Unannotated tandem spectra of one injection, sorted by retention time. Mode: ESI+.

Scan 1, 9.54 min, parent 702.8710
• 125.0010 9
• 127.0049 11
• 158.9638 10
• 184.0751 100
• 185.0902 13
• 226.9550 63
• 276.9282 10
• 288.9286 11
• 294.9389 30
• 305.3007 11
• 311.2634 29
• 340.2863 9
• 362.9266 26
• 431.0164 10
• 463.1913 10
• 497.1764 9
• 563.5327 13
• 661.4191 10

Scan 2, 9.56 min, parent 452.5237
• 123.0417 10
• 163.1148 11
• 171.0037 10
• 214.2547 11
• 228.2613 4
• 232.9366 11
• 256.3001 9
• 300.9073 4
• 322.1454 8
• 322.2455 11
• 387.1719 10
• 413.2952 8
• 430.8429 6
• 445.9015 8
• 450.4180 5
• 450.6588 2
• 450.7222 3
• 452.5225 100

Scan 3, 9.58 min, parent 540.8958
• 132.9859 25
• 153.1258 29
• 158.9704 28
• 197.9800 26
• 200.9538 100
• 227.9577 28
• 242.9905 26
• 252.1369 27
• 255.1671 28
• 256.2650 28
• 266.9840 30
• 311.3076 30
• 313.8763 30
• 322.8710 29
• 448.2033 33
• 471.2442 27
• 497.2811 36
• 537.5796 29

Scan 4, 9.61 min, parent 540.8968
• 135.0037 46
• 146.9874 44
• 151.0763 46
• 197.9800 50
• 200.9536 100
• 202.9562 40
• 226.9571 86
• 243.1674 35
• 245.8936 55
• 267.1174 35
• 268.9453 54
• 279.1649 64
• 297.0943 42
• 307.1779 45
• 353.3693 35
• 482.5352 39
• 498.8508 42
• 500.2831 36

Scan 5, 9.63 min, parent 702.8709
• 158.9671 18
• 183.0910 28
• 184.0756 100
• 184.1072 13
• 184.2072 12
• 185.0780 10
• 226.9534 97
• 227.2281 12
• 227.9517 14
• 320.1545 12
• 340.2974 17
• 362.9306 26
• 364.2601 17
• 415.0652 12
• 459.8393 11
• 501.0312 10
• 640.4700 11
• 700.4814 26

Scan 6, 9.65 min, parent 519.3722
• 158.9629 15
• 179.0628 13
• 200.9538 13
• 223.9461 11
• 233.1918 16
• 249.9045 15
• 277.1137 12
• 333.1759 15
• 348.3219 12
• 352.1880 15
• 381.3062 14
• 407.2439 34
• 475.3531 18
• 480.5274 12
• 485.2802 13
• 516.3778 15
• 517.3781 11
• 519.3709 100

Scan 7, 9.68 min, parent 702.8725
• 125.0055 13
• 158.9621 10
• 183.0872 21
• 184.0755 80
• 226.9551 100
• 227.9566 10
• 294.9384 26
• 337.2735 32
• 338.2811 12
• 341.3188 11
• 353.1411 10
• 362.9295 31
• 364.2629 19
• 429.8520 13
• 503.5334 12
• 536.8049 10
• 565.2346 12
• 700.4948 24

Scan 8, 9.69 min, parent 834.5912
• 184.0744 47
• 425.8425 40
• 430.9148 46
• 502.9020 39
• 616.8096 55
• 651.5385 38
• 682.2953 42
• 708.5178 41
• 766.5790 100
• 767.5840 59
• 768.5967 48
• 769.5972 37
• 775.5264 68
• 776.5898 36
• 777.5251 65
• 777.5884 51
• 793.5807 34
• 832.5724 53

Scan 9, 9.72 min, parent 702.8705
• 95.0864 9
• 104.1073 13
• 151.1301 8
• 183.0908 15
• 184.0752 80
• 184.0978 12
• 226.9552 100
• 279.2757 10
• 294.9429 16
• 311.2665 10
• 337.2809 38
• 338.2866 10
• 339.2939 18
• 362.9357 14
• 364.2551 8
• 430.9106 17
• 699.5319 10
• 700.5186 14

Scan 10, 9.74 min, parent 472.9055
• 116.0552 35
• 129.9918 35
• 132.9607 34
• 135.0017 100
• 171.0141 25
• 172.1115 36
• 200.9532 70
• 256.0739 43
• 266.8800 39
• 270.9792 40
• 294.9371 44
• 329.2497 51
• 340.1725 30
• 348.9127 38
• 410.2542 25
• 417.2901 42
• 471.2874 55
• 471.3466 93

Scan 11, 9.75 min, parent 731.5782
• 183.0922 100
• 184.0742 59
• 184.0943 27
• 185.0877 15
• 200.9538 15
• 226.9509 23
• 240.2496 15
• 294.9507 15
• 311.2550 17
• 313.2772 15
• 392.3046 17
• 466.5511 18
• 549.5555 16
• 588.5315 15
• 589.5646 55
• 590.5573 21
• 728.5994 15
• 731.5718 56

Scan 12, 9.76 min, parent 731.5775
• 155.0081 12
• 155.1940 13
• 169.1945 14
• 183.0912 100
• 184.0773 54
• 227.9547 15
• 308.9035 14
• 310.9300 13
• 320.8751 15
• 325.0668 13
• 337.2756 14
• 339.2935 18
• 340.2937 13
• 377.8885 14
• 472.9090 14
• 587.5262 15
• 590.5524 21
• 731.5773 49

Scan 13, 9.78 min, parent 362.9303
• 90.9803 44
• 92.0620 54
• 92.1021 8
• 158.9636 100
• 221.0487 38
• 226.9516 24
• 228.0359 32
• 232.0566 28
• 261.1788 42
• 277.0971 16
• 300.8900 29
• 344.2222 33
• 361.1629 33

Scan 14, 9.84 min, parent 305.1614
• 91.0569 30
• 129.9918 28
• 199.1382 28
• 212.2355 100
• 235.1379 37
• 236.1338 24
• 289.1688 23

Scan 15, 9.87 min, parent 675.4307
• 104.1033 25
• 146.9801 21
• 171.0661 23
• 184.0746 53
• 200.9559 100
• 210.9813 27
• 226.9570 28
• 239.2327 25
• 265.9666 36
• 268.9474 23
• 276.9447 22
• 279.2713 22
• 299.0012 22
• 311.2591 35
• 336.9276 43
• 404.9186 30
• 673.6208 24
• 675.4313 58

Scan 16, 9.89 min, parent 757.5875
• 124.0217 11
• 183.0913 84
• 184.0754 100
• 185.0768 11
• 226.9545 17
• 339.3076 11
• 352.1134 12
• 362.9509 13
• 363.2998 23
• 506.8033 11
• 506.8526 12
• 573.4832 25
• 620.7490 12
• 652.8381 11
• 665.4945 12
• 697.4800 11
• 755.7124 11
• 757.5820 28

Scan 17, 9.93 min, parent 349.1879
• 184.0775 9
• 233.0824 16
• 237.1012 12
• 279.1616 18
• 322.8996 20
• 334.1793 25
• 347.3086 17
• 349.1852 100

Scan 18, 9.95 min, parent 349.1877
• 189.1259 21
• 242.0638 19
• 264.2692 18
• 271.7923 3
• 293.1488 16
• 317.2136 23
• 346.9712 5
• 347.2512 17
• 347.3717 4
• 347.4125 3
• 349.1871 100

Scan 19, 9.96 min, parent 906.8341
• 146.9825 39
• 226.9550 99
• 294.9542 28
• 335.1478 34
• 362.9305 100
• 430.9071 53
• 498.8988 29
• 566.8928 45
• 634.8959 33
• 713.3324 33
• 748.7420 30
• 771.4903 34
• 774.5558 34
• 793.6334 33
• 804.2292 32
• 835.6970 36
• 838.5414 31
• 902.6250 29

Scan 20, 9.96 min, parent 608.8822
• 135.0076 11
• 146.9825 12
• 158.9689 17
• 160.9716 12
• 177.0551 12
• 200.9537 100
• 265.9672 38
• 268.9583 12
• 270.9796 12
• 282.2927 14
• 324.8624 13
• 336.9209 12
• 339.7102 13
• 361.2316 12
• 470.3892 12
• 517.3279 13
• 527.3299 13
• 606.5703 11

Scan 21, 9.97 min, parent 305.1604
• 91.0524 36
• 169.0858 24
• 212.2356 100
• 262.1446 18
• 305.1583 55

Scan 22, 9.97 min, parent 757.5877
• 158.9654 10
• 183.0914 89
• 184.0761 100
• 185.0722 13
• 200.9623 9
• 226.9537 21
• 337.2679 9
• 362.9302 13
• 363.2909 12
• 365.3017 12
• 392.2970 11
• 415.9252 9
• 420.8899 15
• 575.5248 10
• 618.5840 9
• 618.6286 9
• 698.4719 11
• 717.5076 9

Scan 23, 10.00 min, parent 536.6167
• 129.9915 15
• 134.9994 11
• 158.9738 13
• 189.0958 13
• 227.0602 13
• 265.9696 11
• 282.3395 16
• 299.9035 18
• 350.9156 12
• 366.9086 15
• 420.8590 13
• 483.5500 13
• 489.1988 15
• 521.5917 12
• 533.8625 13
• 534.6169 11
• 534.9575 11
• 536.6194 100

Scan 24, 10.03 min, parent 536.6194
• 129.9896 14
• 197.9744 8
• 226.9530 10
• 253.0479 12
• 264.2841 15
• 265.9634 11
• 284.2992 9
• 293.1386 10
• 322.8674 11
• 330.8840 11
• 366.9239 13
• 427.1536 9
• 468.1775 10
• 471.3566 8
• 475.2577 8
• 482.5221 8
• 498.0954 9
• 536.6165 100

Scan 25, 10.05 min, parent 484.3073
• 172.1115 26
• 226.9512 38
• 231.1358 23
• 267.2833 25
• 298.9117 21
• 308.1400 100
• 309.3759 21
• 321.1511 26
• 338.1713 29
• 341.6571 20
• 342.1705 86
• 342.6711 42
• 343.1689 21
• 351.1810 23
• 416.2621 21
• 443.2704 22
• 450.2533 20
• 482.5090 20

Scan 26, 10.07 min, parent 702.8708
• 109.1003 16
• 135.0029 12
• 153.1258 12
• 158.9669 37
• 173.0789 11
• 184.0759 95
• 200.9521 12
• 226.9543 100
• 294.9423 12
• 337.2788 51
• 338.2808 29
• 339.3009 20
• 362.9312 21
• 364.2617 15
• 365.2686 17
• 522.5233 12
• 559.5140 15
• 563.5561 15

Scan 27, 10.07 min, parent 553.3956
• 129.9850 16
• 130.1575 20
• 150.1262 19
• 158.9654 23
• 200.9561 17
• 221.1138 15
• 226.9534 24
• 237.1227 22
• 283.8933 19
• 313.1860 100
• 315.1752 18
• 361.8825 22
• 425.2061 21
• 441.2364 22
• 512.3246 21
• 550.6303 78
• 551.3491 25
• 551.6434 65

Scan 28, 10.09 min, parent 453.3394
• 121.0695 10
• 134.9994 8
• 167.1041 8
• 187.0378 100
• 188.0414 20
• 189.0137 9
• 189.0425 9
• 200.9510 11
• 205.0484 14
• 208.9453 9
• 230.9211 9
• 238.1136 10
• 265.1143 8
• 287.0238 8
• 386.1544 3
• 451.2167 9

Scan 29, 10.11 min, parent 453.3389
• 158.9629 14
• 187.0381 100
• 188.0441 23
• 189.0356 25
• 192.2479 6
• 246.1215 30
• 251.0132 12
• 281.0669 14
• 372.1614 26
• 385.1734 16
• 385.3102 16
• 386.3148 17
• 411.3231 20
• 430.8677 17
• 450.1098 3
• 451.2294 21
• 453.3456 14

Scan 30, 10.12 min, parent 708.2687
• 158.9644 14
• 184.0747 25
• 185.0834 15
• 232.9062 13
• 265.9672 13
• 281.9584 14
• 375.9450 14
• 390.8460 17
• 494.3891 13
• 497.2652 13
• 575.3730 18
• 576.4276 13
• 642.5967 13
• 667.2391 100
• 668.2434 34
• 669.2457 28
• 670.2396 21
• 705.6194 15

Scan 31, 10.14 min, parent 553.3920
• 181.0899 17
• 215.9594 16
• 226.9566 18
• 263.2090 19
• 278.9688 18
• 282.3228 18
• 313.1750 24
• 313.2032 23
• 357.1467 21
• 380.8539 16
• 421.2838 20
• 431.8514 23
• 485.7670 18
• 518.3560 22
• 550.3723 19
• 550.6328 92
• 551.6389 45
• 553.3945 100

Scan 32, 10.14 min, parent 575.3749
• 144.9819 10
• 158.9629 14
• 191.1402 10
• 197.0710 12
• 226.9543 24
• 239.9597 10
• 243.9532 11
• 244.9738 10
• 267.9703 10
• 369.1995 10
• 402.8586 9
• 475.3554 100
• 476.3571 26
• 477.3633 17
• 513.4604 11
• 573.2878 10
• 573.4896 10
• 575.3710 10

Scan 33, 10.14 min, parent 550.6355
• 90.9768 7
• 138.1017 8
• 150.1302 13
• 151.1252 8
• 154.0235 8
• 165.0932 9
• 180.0976 8
• 200.9471 9
• 209.2360 8
• 226.2482 7
• 254.2872 9
• 298.9324 7
• 321.2281 8
• 322.8639 8
• 349.1953 7
• 417.2007 8
• 464.5072 7
• 550.6320 100

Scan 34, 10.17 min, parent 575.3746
• 129.9918 35
• 133.0984 34
• 135.0074 30
• 145.9998 36
• 151.0396 35
• 216.9197 30
• 226.9522 30
• 230.9332 40
• 240.1355 37
• 322.8674 35
• 475.3535 100
• 475.5528 35
• 493.3983 32
• 493.9821 38
• 572.4304 38
• 573.3974 30
• 573.4292 38
• 575.3803 72

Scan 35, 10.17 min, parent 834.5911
• 150.1310 29
• 362.9285 26
• 430.9181 37
• 451.3520 27
• 465.2495 25
• 498.9125 28
• 649.5306 52
• 651.5347 29
• 707.5070 45
• 766.5806 75
• 767.5805 100
• 769.6042 30
• 770.5363 27
• 774.5252 35
• 775.5317 53
• 808.5865 31
• 832.5927 53
• 832.6541 25

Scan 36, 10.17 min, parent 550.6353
• 144.0011 11
• 150.1299 12
• 216.9314 9
• 226.9522 8
• 268.2799 8
• 268.3060 12
• 290.2562 13
• 301.1438 10
• 313.1927 16
• 340.9254 10
• 347.2567 9
• 348.9499 13
• 417.1844 9
• 437.8608 9
• 481.2508 8
• 534.5433 9
• 546.2992 9
• 550.6370 100

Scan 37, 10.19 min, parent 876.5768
• 226.9520 71
• 229.0408 33
• 337.9445 35
• 514.9813 33
• 579.8539 34
• 684.8085 33
• 703.4642 34
• 739.5074 31
• 742.8450 35
• 742.9102 31
• 749.5240 63
• 769.6064 51
• 808.5854 94
• 809.5847 55
• 810.5992 100
• 811.6060 37
• 833.6041 37
• 874.7473 35

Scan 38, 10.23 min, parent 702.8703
• 156.0133 10
• 158.9671 25
• 175.1469 10
• 184.0749 88
• 185.0809 10
• 226.9544 100
• 263.2467 12
• 294.9400 15
• 337.2802 37
• 338.2791 14
• 339.3000 9
• 362.9309 21
• 364.2698 13
• 430.9237 14
• 513.2845 10
• 563.5562 10
• 566.2429 9
• 667.2437 25

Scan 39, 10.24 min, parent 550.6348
• 123.0440 9
• 150.1311 10
• 202.9959 10
• 230.9316 10
• 254.2872 9
• 255.2911 12
• 272.9156 8
• 298.8842 10
• 300.8900 11
• 310.9286 9
• 313.1927 13
• 379.4027 9
• 394.4109 9
• 422.3220 9
• 518.8455 12
• 520.8193 9
• 548.3525 15
• 550.6368 100

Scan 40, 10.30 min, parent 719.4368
• 135.0133 6
• 158.9654 9
• 164.0102 10
• 179.0681 9
• 184.0763 26
• 226.9550 19
• 279.2723 9
• 310.9259 6
• 353.3019 7
• 362.9268 12
• 378.9173 10
• 420.8590 7
• 537.8106 7
• 624.5083 7
• 624.8366 12
• 667.2515 9
• 679.4651 21
• 719.4332 100

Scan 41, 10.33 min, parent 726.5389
• 119.0875 100
• 129.0558 22
• 164.0095 26
• 267.2717 24
• 313.2772 12
• 337.2784 39
• 338.2897 15
• 339.3026 13
• 411.3029 12
• 413.3313 14
• 547.4180 15
• 664.4709 30
• 669.4920 17
• 680.4772 17
• 681.4805 31
• 682.4556 16
• 685.4219 17
• 724.5599 17

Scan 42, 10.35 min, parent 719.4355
• 134.9971 23
• 184.0743 81
• 185.0753 25
• 226.9514 81
• 245.9592 24
• 270.9825 24
• 308.1519 23
• 309.1449 24
• 309.9923 21
• 362.9378 31
• 363.9336 22
• 400.8660 22
• 420.8754 26
• 472.8917 29
• 664.4615 23
• 679.4691 51
• 717.8176 23
• 719.4327 100

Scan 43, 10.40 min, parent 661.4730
• 120.9929 13
• 135.0549 11
• 193.0905 12
• 225.0798 17
• 240.9164 11
• 372.8720 11
• 390.8499 12
• 400.2703 12
• 475.8566 12
• 550.3181 11
• 556.8870 11
• 602.6115 13
• 658.4921 17
• 658.5231 37
• 658.5918 11
• 659.3939 13
• 659.5161 16
• 661.4732 100

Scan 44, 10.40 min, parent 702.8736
• 104.1053 6
• 129.9918 7
• 151.1519 7
• 158.9660 10
• 164.1484 7
• 184.0746 51
• 208.9482 6
• 226.9546 100
• 227.9631 9
• 283.1159 7
• 294.9401 13
• 337.2760 22
• 338.2795 7
• 362.9291 36
• 364.2649 9
• 414.8300 7
• 430.9206 11
• 463.2899 7

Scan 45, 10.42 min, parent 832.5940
• 184.0754 51
• 193.0822 41
• 226.9523 100
• 352.9081 65
• 353.0663 41
• 361.2821 45
• 417.9489 44
• 649.5255 64
• 652.5294 42
• 669.6545 56
• 707.4892 45
• 708.5036 59
• 766.5808 44
• 767.5710 52
• 773.5184 49
• 774.5272 52
• 775.5308 50
• 832.5936 95

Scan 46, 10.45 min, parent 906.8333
• 158.9654 52
• 226.9538 54
• 336.9281 26
• 362.9323 73
• 430.9212 100
• 498.9042 32
• 499.8559 21
• 499.9041 24
• 514.9136 19
• 566.9005 32
• 645.8337 23
• 715.7636 34
• 766.5983 24
• 767.5885 50
• 770.5266 25
• 798.7527 20
• 831.5999 26
• 834.5812 20

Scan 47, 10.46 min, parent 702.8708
• 110.1066 8
• 121.1023 8
• 134.0276 8
• 158.9668 14
• 159.9682 9
• 179.1800 9
• 184.0759 34
• 226.9541 100
• 227.9603 9
• 274.0313 8
• 279.2703 12
• 294.9437 17
• 306.2717 8
• 337.2737 30
• 350.8932 9
• 362.9295 44
• 364.2666 8
• 559.5174 8

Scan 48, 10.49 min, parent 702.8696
• 158.9633 12
• 184.0748 33
• 226.9538 100
• 227.9608 9
• 242.9192 6
• 294.9414 6
• 311.2796 6
• 337.2773 15
• 340.3121 6
• 362.9327 18
• 364.2592 6
• 364.9304 8
• 365.2598 7
• 367.9081 6
• 430.9154 9
• 435.2245 7
• 544.2498 6
• 633.5244 6

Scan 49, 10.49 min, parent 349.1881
• 90.9749 39
• 147.0839 8
• 172.8015 30
• 183.9561 18
• 212.9865 28
• 262.2703 29
• 280.0768 23
• 319.2017 22
• 347.1825 29
• 347.2085 43
• 349.1866 100

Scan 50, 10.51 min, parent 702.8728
• 158.9681 14
• 159.9732 6
• 177.1637 6
• 183.0852 5
• 184.0736 28
• 226.9535 100
• 265.9704 5
• 278.9422 5
• 279.2703 6
• 294.9450 12
• 309.9117 5
• 336.9099 5
• 337.2812 22
• 362.9312 14
• 408.9089 7
• 431.0205 7
• 466.2245 6
• 487.4221 6

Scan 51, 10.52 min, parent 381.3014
• 107.9662 100
• 153.0519 66
• 175.0324 44
• 368.2327 48

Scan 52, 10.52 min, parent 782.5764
• 146.9874 16
• 147.9894 19
• 150.1293 29
• 164.0082 27
• 184.0747 100
• 226.9522 35
• 362.9262 19
• 363.2884 16
• 374.1375 18
• 389.3070 30
• 483.5282 15
• 530.8090 15
• 575.4794 16
• 602.8313 15
• 647.5748 16
• 704.4833 16
• 733.5392 18
• 782.5688 62

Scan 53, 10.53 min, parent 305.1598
• 177.0154 27
• 202.1603 31
• 212.2389 100
• 248.1301 29
• 249.1468 20
• 261.1370 29
• 262.1672 23
• 289.1248 28
• 289.1587 25

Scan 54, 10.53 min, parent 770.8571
• 164.0095 14
• 184.0752 100
• 217.1052 11
• 226.9532 51
• 270.9792 7
• 294.9444 18
• 362.9299 28
• 370.9032 6
• 430.9165 17
• 458.2489 7
• 498.9130 7
• 562.5283 7
• 605.5588 8
• 628.5296 8
• 727.5109 6
• 767.5810 6
• 768.5629 9
• 768.5844 9

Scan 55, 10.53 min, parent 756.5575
• 135.0086 20
• 146.9848 28
• 158.9704 23
• 184.0768 100
• 200.9528 23
• 216.9243 34
• 226.9516 24
• 242.9277 21
• 265.9575 24
• 336.9323 22
• 530.8456 20
• 570.7889 23
• 573.4893 41
• 697.4919 60
• 698.4887 24
• 699.5004 33
• 740.5037 25
• 756.5543 61

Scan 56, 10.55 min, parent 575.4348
• 174.9508 3
• 187.1496 3
• 216.9344 3
• 226.9490 3
• 226.9792 3
• 234.9579 3
• 246.9089 3
• 311.1672 3
• 323.1786 3
• 351.1829 11
• 402.8549 3
• 437.2614 3
• 463.3052 24
• 464.3050 8
• 487.3079 4
• 572.5200 3
• 573.5356 5
• 575.4319 100

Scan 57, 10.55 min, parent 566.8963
• 129.9902 6
• 133.0227 7
• 158.9649 49
• 176.9783 6
• 181.0470 8
• 226.9543 100
• 227.9526 16
• 229.7371 6
• 230.9301 7
• 280.9167 6
• 294.9330 7
• 311.3217 9
• 320.9143 6
• 439.2070 8
• 506.3285 7
• 564.2509 6
• 564.6175 9
• 565.3624 6

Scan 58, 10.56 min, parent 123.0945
• 104.0545 21
• 105.0537 8
• 106.0650 100
• 107.0729 55
• 107.1241 13
• 108.0530 23
• 108.0779 18
• 120.0839 27
• 121.0905 24

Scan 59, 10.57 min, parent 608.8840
• 119.0915 18
• 129.9881 17
• 179.0735 16
• 200.9548 100
• 201.9592 19
• 226.9565 21
• 265.9637 19
• 266.9581 22
• 271.1398 17
• 282.3212 22
• 298.1758 20
• 327.1945 25
• 336.9280 22
• 362.9547 18
• 368.8898 19
• 510.5423 18
• 546.7831 18
• 606.4478 16

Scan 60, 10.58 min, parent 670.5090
• 99.0926 12
• 158.9629 20
• 196.9956 13
• 200.9454 13
• 210.9408 13
• 226.9535 47
• 246.9402 11
• 253.1144 11
• 267.1564 10
• 284.2824 13
• 295.1354 11
• 312.3038 13
• 343.0085 11
• 376.9065 13
• 455.2885 12
• 537.1462 11
• 611.6146 11
• 670.5062 100

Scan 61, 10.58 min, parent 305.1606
• 150.1043 37
• 212.2363 23
• 213.2480 22
• 218.0497 29
• 259.1372 52
• 264.1430 29
• 290.1749 10
• 303.2595 24
• 305.1592 100

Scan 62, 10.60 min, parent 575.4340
• 124.0837 10
• 125.0188 11
• 157.1015 11
• 158.9604 9
• 233.1128 10
• 238.1197 10
• 269.9482 10
• 312.8758 10
• 333.1770 9
• 351.3146 14
• 377.2543 13
• 463.3065 41
• 464.3038 9
• 517.3325 9
• 572.3590 9
• 573.4363 15
• 573.4652 12
• 575.4331 100

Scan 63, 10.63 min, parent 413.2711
• 135.1081 19
• 137.0583 31
• 150.1290 100
• 164.9501 17
• 181.0765 27
• 189.0220 27
• 191.1402 22
• 193.0794 20
• 194.1262 31
• 240.9319 29
• 261.1338 33
• 263.1251 19
• 301.1456 28
• 353.2047 19
• 371.1696 17
• 411.1980 29
• 411.2970 18
• 411.3514 18

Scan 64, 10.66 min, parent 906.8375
• 223.1308 27
• 226.9521 37
• 239.9632 21
• 308.0576 27
• 323.1858 19
• 362.9263 37
• 381.3047 18
• 430.9153 100
• 431.9254 31
• 498.9019 63
• 499.9196 24
• 524.2906 21
• 554.8824 19
• 566.8787 22
• 634.8824 27
• 704.7897 21
• 766.5784 19
• 832.6046 24

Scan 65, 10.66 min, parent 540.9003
• 106.9655 21
• 135.0041 38
• 158.9644 49
• 163.0742 30
• 163.1199 24
• 178.9856 25
• 181.0872 21
• 200.9526 100
• 226.9551 28
• 255.1194 27
• 265.9704 25
• 282.3094 27
• 336.9245 25
• 371.1715 20
• 471.2745 20
• 494.5484 24
• 539.2331 22
• 539.3348 24

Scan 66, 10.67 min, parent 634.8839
• 103.0137 5
• 158.9654 19
• 226.9537 100
• 228.9545 10
• 268.2982 9
• 284.8935 4
• 294.9401 7
• 331.3440 6
• 362.9386 8
• 366.9048 8
• 421.3123 5
• 453.3075 6
• 482.5351 5
• 484.5548 5
• 516.3688 5
• 545.8063 5
• 593.4035 5
• 616.6570 7

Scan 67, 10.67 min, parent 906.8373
• 90.9806 23
• 179.1054 18
• 184.0775 19
• 226.9543 48
• 265.9640 17
• 362.9320 62
• 406.9674 25
• 430.9201 100
• 433.9076 17
• 477.9950 18
• 498.9075 88
• 566.9024 30
• 578.8958 17
• 634.9366 17
• 672.9030 18
• 703.9077 17
• 766.5605 18
• 816.6597 17

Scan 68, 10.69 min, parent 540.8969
• 129.9894 31
• 135.0042 25
• 158.9654 32
• 183.1795 29
• 200.9576 100
• 202.9988 29
• 226.9672 29
• 254.2904 31
• 265.9737 27
• 270.9767 44
• 298.9186 26
• 405.3310 26
• 406.9032 24
• 483.2525 25
• 537.6260 27
• 538.4109 25
• 538.6127 39
• 539.2978 26

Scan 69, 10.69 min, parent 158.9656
• 116.0509 37
• 142.0707 31
• 145.0774 73
• 146.0830 100

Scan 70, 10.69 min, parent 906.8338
• 158.9679 30
• 216.9285 29
• 218.9175 31
• 226.9519 79
• 243.9501 36
• 249.1751 37
• 286.9901 29
• 294.9576 38
• 326.0652 28
• 362.9311 40
• 393.2261 29
• 430.9170 100
• 431.9240 28
• 498.9125 47
• 499.9137 28
• 723.2587 28
• 766.5784 42
• 767.5850 36

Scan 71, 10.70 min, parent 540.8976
• 129.9910 22
• 130.9876 14
• 134.0184 13
• 135.0036 17
• 158.9679 15
• 197.9716 24
• 200.9547 100
• 226.9557 15
• 264.9361 17
• 265.9678 18
• 268.9681 23
• 270.9727 16
• 359.0448 15
• 445.1622 15
• 494.5307 17
• 538.4062 20
• 538.6187 17
• 539.2701 35

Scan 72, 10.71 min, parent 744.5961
• 155.0131 12
• 158.9640 9
• 183.0931 10
• 184.0741 100
• 200.9556 11
• 226.9501 10
• 242.9254 9
• 265.9645 25
• 270.9846 16
• 336.9326 22
• 362.9302 8
• 404.9270 10
• 430.9054 13
• 434.8906 9
• 605.5582 20
• 606.5602 12
• 668.5322 9
• 744.5981 9

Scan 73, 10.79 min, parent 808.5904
• 146.9850 21
• 150.1297 48
• 158.9621 21
• 184.0762 100
• 200.9498 17
• 208.0022 34
• 226.9528 24
• 265.9653 23
• 362.9282 19
• 379.3136 17
• 464.8633 18
• 524.3224 22
• 603.9998 17
• 625.5199 28
• 749.5104 32
• 751.5275 25
• 752.5383 24
• 808.6016 66

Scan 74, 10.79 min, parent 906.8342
• 226.9555 77
• 265.9596 16
• 294.9427 13
• 362.9287 35
• 413.2831 14
• 430.9223 100
• 432.9233 13
• 498.9086 50
• 499.9035 18
• 566.8958 20
• 585.0749 13
• 601.5225 16
• 634.8780 28
• 637.9637 15
• 648.4368 13
• 766.5635 22
• 793.5864 13
• 836.6048 14

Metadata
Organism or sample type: Homo sapiens
MS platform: maXis
Clinical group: cystic fibrosis
Extract: ethyl acetate then methanol
Method: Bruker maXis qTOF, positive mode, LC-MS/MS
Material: sputum
Title: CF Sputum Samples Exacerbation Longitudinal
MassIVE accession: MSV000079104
